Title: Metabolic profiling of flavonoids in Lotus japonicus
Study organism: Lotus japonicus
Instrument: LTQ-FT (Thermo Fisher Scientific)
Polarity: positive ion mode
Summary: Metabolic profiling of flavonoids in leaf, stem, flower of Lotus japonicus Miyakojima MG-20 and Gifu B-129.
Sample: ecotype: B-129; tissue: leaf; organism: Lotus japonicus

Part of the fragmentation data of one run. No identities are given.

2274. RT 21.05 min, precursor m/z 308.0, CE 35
strong (>30%): 244.0 244.9 265.9 279.9
medium (5-30%): 174.8 201.9 207.9 209.0 215.8 266.9 280.9
weak (<5%): 173.9 180.0 202.9 210.0 223.1 237.8 245.9 257.9 260.8 282.0 286.9

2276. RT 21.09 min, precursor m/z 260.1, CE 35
strong (>30%): 98.0 242.0
medium (5-30%): 99.0
weak (<5%): 139.9 243.0

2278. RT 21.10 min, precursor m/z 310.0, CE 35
strong (>30%): 244.0 245.9 267.8 281.9
medium (5-30%): 176.9 201.9 203.9 207.8 208.1 209.0 210.1 211.0 244.9 246.9 266.9 268.7 280.9 282.9
weak (<5%): 174.9 175.8 179.9 181.9 202.9 204.8 215.9 217.9 224.9 239.8 247.7 291.0

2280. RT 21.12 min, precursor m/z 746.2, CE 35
strong (>30%): 261.0
medium (5-30%): 261.9 262.0 269.0 286.8 303.1 304.8 311.1 322.0 370.5 370.8 389.0 397.2 406.6 406.9 414.8 416.8 450.5 450.7 546.9 558.4 580.8 609.4 629.3 631.1 656.8 677.0 710.1 710.7 715.1 717.4 727.0 727.7 728.1 729.0 733.2

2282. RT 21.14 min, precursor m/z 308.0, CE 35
strong (>30%): 201.9 244.0 265.8 279.9
medium (5-30%): 175.0 208.0 209.0 245.0 266.9 280.9
weak (<5%): 179.9 180.1 203.0 210.0 215.9 222.9 237.9 246.0 290.0

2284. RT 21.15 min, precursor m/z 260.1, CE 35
strong (>30%): 98.0 242.0
medium (5-30%): 99.0
weak (<5%): 139.9 243.0

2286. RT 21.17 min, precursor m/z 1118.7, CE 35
strong (>30%): 810.3 909.0 1060.0 1097.1 1097.4 1101.3 1101.5
medium (5-30%): 514.0 607.4 646.4 665.3 681.4 710.7 721.1 762.0 795.3 825.6 830.5 859.1 874.9 906.4 921.9 940.8 960.5 971.2 984.7 985.2 1014.0 1029.2 1033.3 1043.5 1057.9 1075.9 1081.4 1100.4 1100.9

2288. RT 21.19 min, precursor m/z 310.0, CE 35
strong (>30%): 245.9 267.9 281.9
medium (5-30%): 176.9 201.9 203.9 208.0 209.0 211.0 243.9 244.9 247.0 266.9 268.8 280.9 282.8
weak (<5%): 174.9 175.9 202.9 204.9 210.0 218.0 224.8 225.0 239.8 265.8 274.8

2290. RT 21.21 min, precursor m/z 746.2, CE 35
strong (>30%): 261.0
medium (5-30%): 261.9 286.9 322.2 406.4 406.8 414.4 414.9 417.0 450.5 450.7 544.8 562.7 565.2 609.1 609.3 610.1 616.1 630.9 631.1 647.8 649.1 658.2 672.4 674.4 679.6 688.8 690.9 697.7 699.0 708.7 727.7 728.8 729.3 729.8 734.2

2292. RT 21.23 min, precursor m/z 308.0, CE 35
strong (>30%): 201.9 243.9 265.8 279.9
medium (5-30%): 174.8 208.0 209.0 245.0 245.9 280.9
weak (<5%): 180.0 202.9 209.9 215.9 222.9 237.8 266.7 267.0 281.9 282.1 290.0

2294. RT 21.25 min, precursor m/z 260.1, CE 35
strong (>30%): 98.0 242.0
medium (5-30%): 99.0
weak (<5%): 140.0 243.1

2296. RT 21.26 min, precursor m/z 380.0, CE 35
strong (>30%): 310.9 311.9
medium (5-30%): 309.9 312.8
